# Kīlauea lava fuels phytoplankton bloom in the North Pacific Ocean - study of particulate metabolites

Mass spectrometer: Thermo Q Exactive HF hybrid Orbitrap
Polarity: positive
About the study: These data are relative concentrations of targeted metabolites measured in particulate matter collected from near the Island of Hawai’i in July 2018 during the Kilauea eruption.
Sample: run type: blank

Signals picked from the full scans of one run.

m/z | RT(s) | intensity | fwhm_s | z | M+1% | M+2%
111.021 | 687 | 5.9e5 | 34 | - | - | -
200.991 | 687 | 4.0e4 | 13 | - | - | -
94.546 | 688 | 1.4e5 | 3 | - | - | -
102.092 | 688 | 6.8e4 | 11 | - | - | -
214.986 | 688 | 6.1e4 | 4 | - | - | -
169.009 | 688 | 5.6e4 | 2 | - | - | -
181.048 | 689 | 1.9e5 | 164 | - | - | -
124.041 | 689 | 5.9e4 | 21 | - | - | -
131.035 | 689 | 5.8e4 | 4 | - | - | -
108.023 | 690 | 7.5e4 | 210 | - | - | -
102.027 | 690 | 7.0e4 | 3 | - | - | -
166.065 | 690 | 9.4e4 | 439 | - | - | -
102.042 | 690 | 6.0e4 | 6 | - | - | -
111.538 | 690 | 4.2e4 | 11 | - | - | -
122.558 | 690 | 3.7e4 | 6 | - | - | -
246.659 | 691 | 1.9e5 | 3 | 2 | 28 | -
331.284 | 691 | 1.3e5 | 3 | - | - | -
141.984 | 691 | 5.2e4 | 5 | - | - | -
156.991 | 691 | 1.7e5 | 3 | - | - | -
226.146 | 691 | 1.2e5 | 3 | 2 | 27 | -
415.237 | 691 | 6.0e4 | 3 | - | - | -
313.274 | 691 | 5.7e4 | 3 | - | - | -
304.300 | 691 | 3.9e4 | 3 | - | - | -
99.014 | 691 | 3.4e4 | 5 | - | - | -
133.530 | 693 | 3.7e4 | 10 | - | - | -
102.092 | 693 | 7.0e4 | 4 | - | - | -
222.578 | 693 | 5.7e4 | 6 | - | - | -
466.411 | 693 | 5.2e4 | 5 | - | - | -
90.009 | 693 | 3.7e4 | 15 | - | - | -
144.996 | 693 | 3.6e4 | 4 | - | - | -
102.043 | 693 | 4.3e4 | 2 | - | - | -
99.014 | 693 | 3.2e4 | 5 | - | - | -
156.991 | 694 | 1.6e5 | 4 | - | - | -
169.009 | 694 | 6.1e4 | 11 | - | - | -
131.035 | 695 | 4.4e4 | 5 | - | - | -
111.538 | 695 | 4.1e4 | 10 | - | - | -
188.563 | 695 | 1.4e5 | 3 | - | - | -
209.077 | 696 | 7.9e4 | 6 | - | - | -
102.042 | 696 | 6.6e4 | 10 | - | - | -
141.984 | 696 | 5.3e4 | 11 | - | - | -
111.021 | 696 | 5.1e5 | 1 | - | - | -
95.050 | 696 | 8.7e4 | 4 | - | - | -
102.301 | 696 | 3.2e4 | 11 | - | - | -
214.986 | 697 | 7.1e4 | 62 | - | - | -
102.026 | 697 | 5.9e4 | 18 | - | - | -
195.020 | 697 | 4.3e4 | 40 | - | - | -
448.291 | 697 | 3.7e4 | 4 | - | - | -
200.991 | 697 | 3.2e4 | 2 | - | - | -
156.991 | 698 | 1.5e5 | 4 | - | - | -
102.092 | 698 | 7.0e4 | 6 | - | - | -
222.578 | 698 | 5.4e4 | 9 | - | - | -
94.546 | 698 | 1.2e5 | 6 | - | - | -
124.041 | 698 | 5.2e4 | 5 | - | - | -
131.035 | 698 | 4.1e4 | 2 | - | - | -
335.860 | 699 | 4.2e4 | 82 | - | - | -
99.014 | 699 | 3.5e4 | 5 | - | - | -
342.337 | 699 | 3.2e4 | 2 | - | - | -
111.021 | 699 | 5.6e5 | 6 | - | - | -
324.326 | 699 | 6.6e4 | 3 | - | - | -
188.563 | 700 | 1.4e5 | 6 | - | - | -
124.045 | 700 | 3.3e4 | 8 | - | - | -
156.991 | 701 | 1.7e5 | 4 | - | - | -
200.991 | 701 | 3.3e4 | 4 | - | - | -
215.980 | 701 | 3.2e5 | 176 | 1 | 8 | -
124.041 | 701 | 5.2e4 | 10 | - | - | -
95.050 | 702 | 8.6e4 | 4 | - | - | -
111.021 | 703 | 5.6e5 | 4 | - | - | -
256.264 | 703 | 1.4e5 | 3 | 1 | 22 | -
131.035 | 703 | 6.2e4 | 4 | - | - | -
196.550 | 703 | 3.2e4 | 7 | - | - | -
102.092 | 704 | 8.4e4 | 4 | - | - | -
156.991 | 704 | 1.7e5 | 1 | - | - | -
448.291 | 704 | 3.5e4 | 5 | - | - | -
94.546 | 705 | 1.2e5 | 7 | - | - | -
303.884 | 705 | 6.0e4 | 3 | - | - | -
535.839 | 705 | 5.1e4 | 3 | - | - | -
228.933 | 705 | 5.0e4 | 3 | - | - | -
494.812 | 705 | 4.2e4 | 4 | - | - | -
170.469 | 705 | 3.4e4 | 2 | - | - | -
111.021 | 705 | 5.8e5 | 3 | - | - | -
169.009 | 705 | 5.0e4 | 9 | - | - | -
111.538 | 705 | 3.9e4 | 3 | - | - | -
156.991 | 705 | 1.5e5 | 1 | - | - | -
95.050 | 705 | 8.5e4 | 2 | - | - | -
102.092 | 705 | 7.2e4 | 5 | - | - | -
131.035 | 706 | 5.0e4 | 2 | - | - | -
188.563 | 706 | 1.6e5 | 10 | - | - | -
441.242 | 707 | 1.6e5 | 6 | 1 | 16 | 12
251.047 | 707 | 6.7e4 | 3 | - | - | -
478.276 | 707 | 4.0e4 | 6 | - | - | -
324.843 | 707 | 9.3e4 | 340 | - | - | -
524.452 | 707 | 7.7e4 | 4 | 1 | 46 | -
90.009 | 707 | 3.4e4 | 9 | - | - | -
476.279 | 708 | 3.8e5 | 6 | 1 | 25 | -
201.011 | 708 | 6.0e4 | 268 | - | - | -
222.579 | 708 | 6.0e4 | 7 | - | - | -
173.959 | 708 | 3.2e4 | 22 | - | - | -
481.235 | 708 | 5.2e4 | 5 | - | - | -
504.310 | 708 | 3.8e4 | 8 | - | - | -
141.984 | 708 | 5.1e4 | 7 | - | - | -
459.253 | 708 | 3.5e4 | 7 | - | - | -
111.021 | 709 | 5.9e5 | 4 | - | - | -
94.546 | 709 | 1.1e5 | 11 | - | - | -
156.991 | 710 | 1.7e5 | 9 | - | - | -
111.538 | 710 | 3.8e4 | 7 | - | - | -
209.077 | 710 | 6.8e4 | 35 | - | - | -
95.050 | 711 | 7.4e4 | 1 | - | - | -
334.872 | 711 | 3.7e4 | 35 | - | - | -
102.042 | 712 | 5.6e4 | 5 | - | - | -
122.558 | 712 | 3.5e4 | 9 | - | - | -
111.021 | 712 | 5.4e5 | 2 | - | - | -
222.580 | 712 | 5.3e4 | 11 | - | - | -
102.027 | 713 | 6.4e4 | 8 | - | - | -
358.368 | 713 | 5.2e4 | 4 | - | - | -
141.983 | 713 | 4.4e4 | 3 | - | - | -
169.009 | 714 | 4.9e4 | 8 | - | - | -
111.021 | 714 | 5.5e5 | 4 | - | - | -
102.092 | 714 | 6.7e4 | 4 | - | - | -
111.538 | 714 | 4.0e4 | 4 | - | - | -
156.984 | 715 | 6.6e5 | 668 | - | - | -
403.306 | 715 | 2.0e5 | 3 | 1 | 24 | -
131.035 | 715 | 6.6e4 | 6 | - | - | -
448.363 | 715 | 3.7e4 | 3 | - | - | -
171.138 | 715 | 3.2e5 | 3 | 1 | 10 | -
95.050 | 715 | 7.3e4 | 2 | - | - | -
409.314 | 715 | 3.2e4 | 3 | - | - | -
143.060 | 716 | 2.8e5 | 386 | - | - | -
340.321 | 716 | 6.4e4 | 4 | - | - | -
188.563 | 716 | 1.6e5 | 5 | - | - | -
156.991 | 716 | 1.6e5 | 2 | - | - | -
95.050 | 716 | 7.7e4 | 1 | - | - | -
282.279 | 717 | 1.6e5 | 3 | - | - | -
175.913 | 717 | 4.6e4 | 247 | - | - | -
124.041 | 717 | 4.9e4 | 7 | - | - | -
115.016 | 718 | 3.1e4 | 30 | - | - | -
156.991 | 718 | 1.4e5 | 2 | - | - | -
111.538 | 718 | 4.2e4 | 15 | - | - | -
90.009 | 718 | 3.4e4 | 5 | - | - | -
218.157 | 719 | 3.2e4 | 58 | - | - | -
111.021 | 719 | 5.3e5 | 5 | - | - | -
188.563 | 720 | 1.1e5 | 15 | - | - | -
582.494 | 720 | 7.3e4 | 3 | 1 | 41 | -
156.991 | 720 | 1.6e5 | 2 | - | - | -
122.557 | 720 | 3.9e4 | 4 | - | - | -
214.983 | 721 | 3.9e4 | 28 | - | - | -
325.880 | 721 | 1.2e5 | 374 | - | - | -
130.533 | 722 | 4.5e5 | 404 | - | - | -
95.050 | 722 | 6.8e4 | 2 | - | - | -
102.092 | 722 | 8.1e4 | 7 | - | - | -
222.580 | 722 | 5.6e4 | 2 | - | - | -
99.014 | 722 | 3.1e4 | 14 | - | - | -
103.956 | 722 | 2.3e5 | 46 | - | - | -
111.021 | 723 | 4.9e5 | 1 | - | - | -
131.035 | 723 | 5.8e4 | 4 | - | - | -
102.042 | 723 | 6.4e4 | 6 | - | - | -
122.558 | 723 | 4.1e4 | 6 | - | - | -
383.839 | 725 | 3.2e4 | 5 | - | - | -
130.522 | 726 | 1.3e5 | 277 | - | - | -
222.580 | 726 | 5.4e4 | 5 | - | - | -
131.035 | 726 | 5.3e4 | 6 | - | - | -
94.546 | 727 | 1.3e5 | 14 | - | - | -
102.092 | 727 | 6.6e4 | 6 | - | - | -
169.009 | 727 | 4.7e4 | 16 | - | - | -
248.148 | 727 | 4.2e4 | 3 | - | - | -
260.675 | 728 | 2.4e5 | 3 | 2 | 34 | -
359.316 | 728 | 2.0e5 | 3 | 1 | 24 | -
341.305 | 728 | 9.5e4 | 3 | 1 | 23 | -
443.268 | 728 | 7.8e4 | 3 | 1 | 27 | -
486.243 | 728 | 4.2e4 | 3 | - | - | -
111.021 | 728 | 5.7e5 | 13 | - | - | -
240.161 | 728 | 1.7e5 | 3 | 2 | 26 | -
124.041 | 728 | 5.2e4 | 10 | - | - | -
376.342 | 728 | 5.0e4 | 2 | - | - | -
199.988 | 730 | 5.3e5 | 22 | - | - | -
94.546 | 730 | 1.2e5 | 11 | - | - | -
131.035 | 730 | 5.1e4 | 2 | - | - | -
124.041 | 731 | 5.1e4 | 6 | - | - | -
102.092 | 731 | 7.6e4 | 3 | - | - | -
200.991 | 731 | 3.1e4 | 5 | - | - | -
156.991 | 732 | 1.8e5 | 13 | - | - | -
428.337 | 733 | 4.9e4 | 3 | - | - | -
354.336 | 733 | 3.3e4 | 3 | - | - | -
95.050 | 734 | 7.7e4 | 5 | - | - | -
122.538 | 734 | 4.1e4 | 2 | - | - | -
102.092 | 734 | 7.8e4 | 4 | - | - | -
188.563 | 735 | 1.1e5 | 12 | - | - | -
95.050 | 735 | 8.1e4 | 4 | - | - | -
102.027 | 735 | 6.5e4 | 3 | - | - | -
144.996 | 735 | 5.0e4 | 12 | - | - | -
122.558 | 735 | 4.5e4 | 13 | - | - | -
90.009 | 735 | 3.8e4 | 3 | - | - | -
141.984 | 736 | 5.3e4 | 24 | - | - | -
111.538 | 736 | 3.3e4 | 13 | - | - | -
326.840 | 736 | 1.2e5 | 360 | - | - | -
131.035 | 736 | 4.8e4 | 2 | - | - | -
271.274 | 737 | 4.0e5 | 3 | 1 | 15 | -
124.041 | 738 | 4.1e4 | 6 | - | - | -
535.838 | 738 | 3.4e4 | 7 | - | - | -
222.578 | 738 | 5.4e4 | 5 | - | - | -
94.547 | 739 | 8.8e4 | 11 | - | - | -
102.092 | 739 | 8.2e4 | 4 | - | - | -
95.050 | 739 | 6.4e4 | 3 | - | - | -
131.035 | 739 | 6.2e4 | 5 | - | - | -
222.580 | 739 | 4.6e4 | 6 | - | - | -
111.021 | 739 | 5.7e5 | 8 | - | - | -
111.522 | 740 | 6.2e4 | 136 | - | - | -
340.815 | 740 | 6.3e4 | 289 | - | - | -
102.027 | 741 | 6.3e4 | 6 | - | - | -
111.024 | 741 | 3.5e4 | 4 | - | - | -
95.050 | 742 | 7.1e4 | 2 | - | - | -
94.546 | 742 | 1.2e5 | 7 | - | - | -
222.579 | 742 | 5.5e4 | 5 | - | - | -
102.092 | 743 | 7.0e4 | 2 | - | - | -
284.295 | 744 | 1.8e5 | 3 | 1 | 17 | -
156.991 | 744 | 1.7e5 | 8 | - | - | -
95.050 | 744 | 7.1e4 | 6 | - | - | -
169.009 | 744 | 6.8e4 | 29 | - | - | -
111.021 | 744 | 5.9e5 | 1 | - | - | -
102.042 | 745 | 4.9e4 | 11 | - | - | -
131.035 | 745 | 4.8e4 | 3 | - | - | -
99.014 | 745 | 3.4e4 | 2 | - | - | -
124.087 | 746 | 2.6e5 | 116 | - | - | -
156.991 | 746 | 1.6e5 | 3 | - | - | -
94.546 | 746 | 1.1e5 | 4 | - | - | -
102.026 | 746 | 4.5e4 | 4 | - | - | -
124.041 | 746 | 4.9e4 | 6 | - | - | -
323.883 | 747 | 1.3e5 | 399 | - | - | -
327.877 | 747 | 3.8e4 | 54 | - | - | -
111.538 | 747 | 3.6e4 | 7 | - | - | -
494.812 | 747 | 3.3e4 | 3 | - | - | -
188.563 | 747 | 1.0e5 | 3 | - | - | -
94.546 | 748 | 1.3e5 | 5 | - | - | -
99.014 | 748 | 3.4e4 | 3 | - | - | -
95.044 | 749 | 1.7e5 | 556 | - | - | -
102.042 | 749 | 5.3e4 | 8 | - | - | -
122.558 | 750 | 3.5e4 | 18 | - | - | -
199.988 | 750 | 4.7e5 | 15 | - | - | -
214.983 | 750 | 3.5e4 | 23 | - | - | -
124.041 | 750 | 5.7e4 | 5 | - | - | -
131.035 | 750 | 4.5e4 | 5 | - | - | -
394.827 | 750 | 3.9e4 | 29 | - | - | -
95.050 | 751 | 5.8e4 | 2 | - | - | -
102.026 | 751 | 4.5e4 | 8 | - | - | -
494.812 | 751 | 3.6e4 | 5 | - | - | -
535.839 | 751 | 3.4e4 | 5 | - | - | -
94.546 | 752 | 1.2e5 | 7 | - | - | -
111.021 | 752 | 5.7e5 | 8 | - | - | -
111.538 | 752 | 3.1e4 | 5 | - | - | -
91.030 | 753 | 1.2e5 | 173 | - | - | -
131.035 | 753 | 4.6e4 | 3 | - | - | -
99.014 | 753 | 3.3e4 | 10 | - | - | -
95.050 | 754 | 6.1e4 | 3 | - | - | -
342.812 | 754 | 7.0e4 | 274 | - | - | -
214.986 | 754 | 6.4e4 | 35 | - | - | -
141.984 | 754 | 6.2e4 | 19 | - | - | -
222.579 | 754 | 5.3e4 | 12 | - | - | -
156.991 | 755 | 1.5e5 | 7 | - | - | -
94.547 | 755 | 1.1e5 | 6 | - | - | -
122.558 | 755 | 4.4e4 | 3 | - | - | -
131.035 | 755 | 3.9e4 | 1 | - | - | -
90.009 | 755 | 3.6e4 | 4 | - | - | -
102.027 | 755 | 5.4e4 | 9 | - | - | -
95.050 | 755 | 5.2e4 | 2 | - | - | -
123.547 | 756 | 4.6e4 | 11 | - | - | -
144.968 | 756 | 4.0e4 | 4 | - | - | -
122.536 | 756 | 3.8e4 | 18 | - | - | -
111.538 | 756 | 3.6e4 | 4 | - | - | -
102.092 | 756 | 8.9e4 | 15 | - | - | -
156.991 | 756 | 1.6e5 | 1 | - | - | -
163.991 | 756 | 3.2e4 | 63 | - | - | -
95.050 | 757 | 6.1e4 | 12 | - | - | -
228.196 | 757 | 3.9e4 | 5 | - | - | -
188.563 | 757 | 9.9e4 | 10 | - | - | -
124.041 | 757 | 5.4e4 | 9 | - | - | -
103.956 | 758 | 2.3e5 | 21 | - | - | -
131.035 | 758 | 4.5e4 | 4 | - | - | -
90.009 | 758 | 3.3e4 | 2 | - | - | -
94.546 | 759 | 1.4e5 | 5 | - | - | -
111.021 | 759 | 5.4e5 | 3 | - | - | -
222.580 | 759 | 4.6e4 | 2 | - | - | -
102.092 | 759 | 8.9e4 | 8 | - | - | -
111.538 | 760 | 3.6e4 | 4 | - | - | -
103.956 | 760 | 2.3e5 | 2 | - | - | -
94.546 | 761 | 1.3e5 | 3 | - | - | -
90.009 | 761 | 3.3e4 | 5 | - | - | -
188.563 | 762 | 1.0e5 | 5 | - | - | -
337.857 | 762 | 5.1e4 | 69 | - | - | -
601.374 | 762 | 4.9e4 | 3 | - | - | -
156.991 | 762 | 1.5e5 | 12 | - | - | -
674.463 | 762 | 6.0e5 | 3 | 1 | 40 | 10
545.311 | 762 | 1.2e5 | 2 | 1 | 28 | -
297.279 | 762 | 9.2e4 | 3 | - | - | -
657.437 | 762 | 8.3e4 | 3 | 1 | 51 | -
348.195 | 762 | 5.2e4 | 2 | - | - | -
122.557 | 762 | 3.7e4 | 2 | - | - | -
489.249 | 762 | 3.7e4 | 3 | - | - | -
267.123 | 762 | 3.6e4 | 3 | - | - | -
133.530 | 762 | 3.6e4 | 29 | - | - | -
527.301 | 762 | 3.4e4 | 3 | - | - | -
103.956 | 763 | 2.3e5 | 9 | - | - | -
102.042 | 763 | 5.2e4 | 5 | - | - | -
131.035 | 763 | 4.9e4 | 4 | - | - | -
323.185 | 763 | 4.1e4 | 3 | - | - | -
360.311 | 763 | 4.0e4 | 4 | - | - | -
183.989 | 763 | 3.8e4 | 11 | - | - | -
111.538 | 764 | 3.3e4 | 5 | - | - | -
228.196 | 764 | 8.9e4 | 3 | - | - | -
102.027 | 764 | 5.5e4 | 2 | - | - | -
102.026 | 764 | 4.6e4 | 5 | - | - | -
90.507 | 764 | 3.7e4 | 107 | - | - | -
226.180 | 764 | 3.5e4 | 3 | - | - | -
384.347 | 764 | 2.5e5 | 3 | 1 | 25 | -
338.342 | 764 | 2.2e5 | 3 | 1 | 24 | -
244.191 | 764 | 4.7e4 | 2 | - | - | -
124.041 | 765 | 5.2e4 | 7 | - | - | -
94.546 | 765 | 1.3e5 | 7 | - | - | -
111.021 | 765 | 5.3e5 | 4 | - | - | -
131.035 | 766 | 5.1e4 | 3 | - | - | -
102.041 | 768 | 4.6e4 | 2 | - | - | -
122.558 | 768 | 3.3e4 | 4 | - | - | -
124.041 | 768 | 4.9e4 | 5 | - | - | -
111.021 | 769 | 4.9e5 | 2 | - | - | -
90.009 | 769 | 3.2e4 | 6 | - | - | -
188.563 | 770 | 1.0e5 | 8 | - | - | -
303.884 | 770 | 6.4e4 | 1 | - | - | -
111.021 | 770 | 6.5e5 | 2 | - | - | -
132.531 | 770 | 1.8e5 | 371 | - | - | -
102.092 | 770 | 9.4e4 | 4 | - | - | -
535.839 | 770 | 7.4e4 | 2 | - | - | -
494.812 | 770 | 6.5e4 | 3 | - | - | -
209.077 | 770 | 5.5e4 | 7 | - | - | -
228.933 | 770 | 4.2e4 | 2 | - | - | -
170.469 | 770 | 3.3e4 | 2 | - | - | -
199.988 | 770 | 5.0e5 | 11 | 1 | 6 | -
112.018 | 770 | 2.9e5 | 102 | - | - | -
95.050 | 770 | 7.5e4 | 3 | - | - | -
209.987 | 771 | 2.6e5 | 464 | - | - | -
131.035 | 771 | 4.8e4 | 2 | - | - | -
400.771 | 771 | 3.4e4 | 63 | - | - | -
111.538 | 771 | 3.1e4 | 6 | - | - | -
183.989 | 771 | 4.1e4 | 6 | - | - | -
124.041 | 771 | 4.7e4 | 8 | - | - | -
95.050 | 772 | 7.6e4 | 6 | - | - | -
474.314 | 772 | 1.2e5 | 3 | 1 | 28 | -
94.546 | 772 | 1.2e5 | 5 | - | - | -
131.035 | 773 | 4.5e4 | 3 | - | - | -
94.546 | 773 | 1.1e5 | 6 | - | - | -
129.536 | 774 | 3.5e4 | 3 | - | - | -
188.563 | 774 | 1.2e5 | 7 | - | - | -
144.968 | 774 | 3.4e4 | 10 | - | - | -
172.956 | 775 | 4.5e5 | 71 | - | - | -
199.988 | 775 | 4.0e5 | 7 | 1 | 5 | -
183.010 | 775 | 5.6e4 | 247 | - | - | -
111.023 | 775 | 3.4e4 | 3 | - | - | -
124.041 | 777 | 4.7e4 | 23 | - | - | -
111.538 | 777 | 3.7e4 | 3 | - | - | -
102.092 | 777 | 9.7e4 | 10 | - | - | -
371.316 | 777 | 6.2e4 | 3 | - | - | -
222.579 | 777 | 5.3e4 | 9 | - | - | -
94.546 | 777 | 1.2e5 | 7 | - | - | -
156.991 | 778 | 1.6e5 | 10 | - | - | -
344.809 | 778 | 3.8e4 | 10 | - | - | -
123.041 | 779 | 3.6e5 | 152 | - | - | -
183.988 | 779 | 3.4e4 | 6 | - | - | -
188.563 | 779 | 1.1e5 | 9 | - | - | -
215.983 | 779 | 8.6e4 | 260 | - | - | -
103.956 | 780 | 2.5e5 | 29 | - | - | -
102.027 | 780 | 4.9e4 | 3 | - | - | -
111.021 | 780 | 5.6e5 | 12 | - | - | -
102.042 | 780 | 4.9e4 | 1 | - | - | -
199.988 | 781 | 3.8e5 | 1 | 1 | 5 | -
102.043 | 781 | 4.4e4 | 6 | - | - | -
131.035 | 782 | 5.1e4 | 3 | - | - | -
102.026 | 782 | 4.5e4 | 13 | - | - | -
111.538 | 782 | 3.2e4 | 8 | - | - | -
109.524 | 784 | 7.1e4 | 3 | - | - | -
156.991 | 784 | 1.4e5 | 7 | - | - | -
112.018 | 785 | 2.4e5 | 146 | - | - | -
199.988 | 785 | 3.9e5 | 5 | - | - | -
212.986 | 785 | 4.4e4 | 135 | - | - | -
183.989 | 785 | 3.5e4 | 9 | - | - | -
111.023 | 786 | 3.1e4 | 7 | - | - | -
95.050 | 786 | 5.7e4 | 4 | - | - | -
391.284 | 787 | 3.0e5 | 4 | 1 | 32 | -
222.579 | 787 | 5.1e4 | 4 | - | - | -
131.035 | 787 | 4.5e4 | 5 | - | - | -
637.306 | 787 | 4.4e4 | 2 | - | - | -
111.021 | 788 | 5.6e5 | 6 | - | - | -
91.030 | 788 | 1.3e5 | 45 | - | - | -
94.546 | 788 | 1.1e5 | 2 | - | - | -
102.092 | 789 | 9.2e4 | 5 | - | - | -
102.027 | 789 | 5.3e4 | 2 | - | - | -
144.971 | 789 | 4.6e4 | 2 | - | - | -
95.050 | 790 | 5.2e4 | 3 | - | - | -
111.538 | 790 | 4.2e4 | 2 | - | - | -
222.581 | 790 | 3.8e4 | 2 | - | - | -
199.988 | 791 | 3.7e5 | 5 | - | - | -
131.035 | 791 | 5.3e4 | 6 | - | - | -
111.021 | 792 | 5.4e5 | 1 | - | - | -
156.991 | 792 | 1.8e5 | 3 | - | - | -
